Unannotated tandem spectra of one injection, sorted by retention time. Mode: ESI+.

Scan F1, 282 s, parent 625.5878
307.3106:37 308.2946:100 325.3211:39 589.5667:17

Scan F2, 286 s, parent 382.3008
89.0604:35 133.0861:29 154.1750:5 309.2971:6 382.2997:100

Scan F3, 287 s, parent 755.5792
78.8725:4 86.0970:9 92.1109:5 145.9311:5 146.9812:40 171.0431:7 184.0736:20 203.0254:5 218.9152:7 284.2304:5 285.7588:5 301.1409:12 365.3021:36 413.2661:100 547.7272:7 572.4725:12 577.5057:6 724.0986:6

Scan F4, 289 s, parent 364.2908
88.9957:5 89.0603:13 90.9774:27 153.1676:7 211.9090:6 364.2889:100

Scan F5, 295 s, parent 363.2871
80.9484:2 89.0603:3 90.9772:48 149.0233:9 158.9641:21 321.2394:2 363.2867:100

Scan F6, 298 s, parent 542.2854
89.0603:17 133.0857:6 176.9924:18 199.1689:20 441.2378:100

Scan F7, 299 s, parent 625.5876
307.3105:36 308.2946:100 325.3210:38 589.5665:17

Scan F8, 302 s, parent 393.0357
89.0425:4 89.0603:9 92.1055:4 116.0531:67 149.0233:100 150.0267:67 151.0284:17 172.1152:57 204.0877:19 217.0180:98 393.0354:17

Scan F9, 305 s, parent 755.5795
86.0970:10 130.0854:5 146.9814:49 160.9027:6 184.0732:21 301.1392:10 365.3022:44 413.2671:100 553.6644:6 572.4718:10

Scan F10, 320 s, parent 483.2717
90.9773:16 116.8759:4 159.0361:4 198.9885:6 220.9342:8 288.9191:4 342.3077:18 363.1838:6 483.2700:100

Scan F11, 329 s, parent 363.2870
89.0604:8 90.9772:54 133.0860:2 149.0234:37 158.9644:22 321.2405:3 363.2870:100

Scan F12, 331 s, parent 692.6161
80.9487:6 184.0732:14 191.9472:6 216.9230:8 226.9507:23 350.3034:39 365.3020:100 380.3016:7 648.5836:8

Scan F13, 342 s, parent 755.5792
86.0971:9 92.1056:5 115.0931:5 122.9443:4 123.8289:4 142.9891:6 146.9814:40 184.0729:24 244.9377:4 301.1414:8 365.3040:45 413.2661:100 428.3349:5 509.7939:4 540.9247:5 550.4902:11 572.4714:18 651.5839:5

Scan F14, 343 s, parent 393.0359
89.0603:4 149.0234:100 150.0267:63 151.0284:20 217.0180:97 393.0356:18

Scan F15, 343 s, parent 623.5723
89.0605:5 151.8789:5 165.8034:5 174.1068:5 305.2930:12 306.2777:29 307.3104:39 308.2947:100 323.3060:37 324.2897:54 325.3202:41 341.3173:11 605.5593:10

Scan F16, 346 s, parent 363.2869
89.0602:10 90.9773:70 149.0232:39 158.9642:31 164.9206:7 321.2391:7 363.2867:100

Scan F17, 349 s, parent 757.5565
86.0972:11 125.0002:5 184.0732:100 185.0766:14 678.9901:4

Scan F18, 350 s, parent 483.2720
80.9486:6 89.0604:4 90.9775:14 220.9340:12 278.8949:5 348.0558:3 483.2697:100

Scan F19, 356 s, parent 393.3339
89.0604:10 149.0235:35 150.0268:28 151.0285:20 217.0181:100 324.9368:4

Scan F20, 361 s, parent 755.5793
86.0972:10 92.1047:6 146.9815:52 184.0732:17 301.1413:18 365.3029:51 413.2652:100 533.2842:5 550.4925:8 572.4721:20 631.1453:6

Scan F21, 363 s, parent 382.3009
89.0604:42 133.0857:30 244.2265:6 291.8763:6 296.9698:7 382.2987:100

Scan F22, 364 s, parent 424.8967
82.9457:6 89.0605:38 90.9772:100 133.0858:18 220.9344:96 239.1489:5 288.9220:23 351.6826:4 357.1461:14 365.3008:6

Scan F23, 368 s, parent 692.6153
184.0732:19 216.9224:14 226.9508:13 350.3025:31 365.3024:100 635.6282:4

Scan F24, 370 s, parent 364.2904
90.9771:12 140.0899:6 146.1574:6 149.0236:36 150.0266:13 167.1363:5 188.9476:7 278.9871:7 364.2900:100

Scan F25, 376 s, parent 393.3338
89.0604:11 149.0235:49 150.0269:36 151.0283:24 168.0380:4 217.0180:100 217.0385:4

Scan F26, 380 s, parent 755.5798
86.0970:16 146.9817:34 184.0736:18 301.1404:17 365.3028:54 413.2655:100 512.9134:5 550.4932:8 572.4752:27 590.9639:4 641.0903:5 680.6686:4 696.4634:6

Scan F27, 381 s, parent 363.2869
89.0604:5 90.9773:53 149.0236:7 158.9640:24 321.2407:5 363.2870:100

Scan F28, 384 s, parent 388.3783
89.0604:100 116.9681:36 133.0859:67 177.1124:18 195.0357:22

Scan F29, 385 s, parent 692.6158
184.0738:16 216.9228:5 226.9512:12 350.3021:36 365.3025:100

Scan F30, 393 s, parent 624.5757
80.9486:7 86.9324:6 90.9774:9 158.9648:8 195.8654:6 204.9589:6 216.9229:11 222.8300:6 226.9514:30 307.3091:33 308.2927:100 309.2982:76 323.3060:30 324.2901:51 325.2904:56 325.3225:26 326.3243:12 341.3157:31 342.3178:11 606.5601:29

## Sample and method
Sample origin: Homo sapiens
Acquired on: Exactive (Thermo Scientific)
Extract: chloroform/methanol
Material: hepatoma cells
Treatment: palmitate
Strain: HepG2
Title: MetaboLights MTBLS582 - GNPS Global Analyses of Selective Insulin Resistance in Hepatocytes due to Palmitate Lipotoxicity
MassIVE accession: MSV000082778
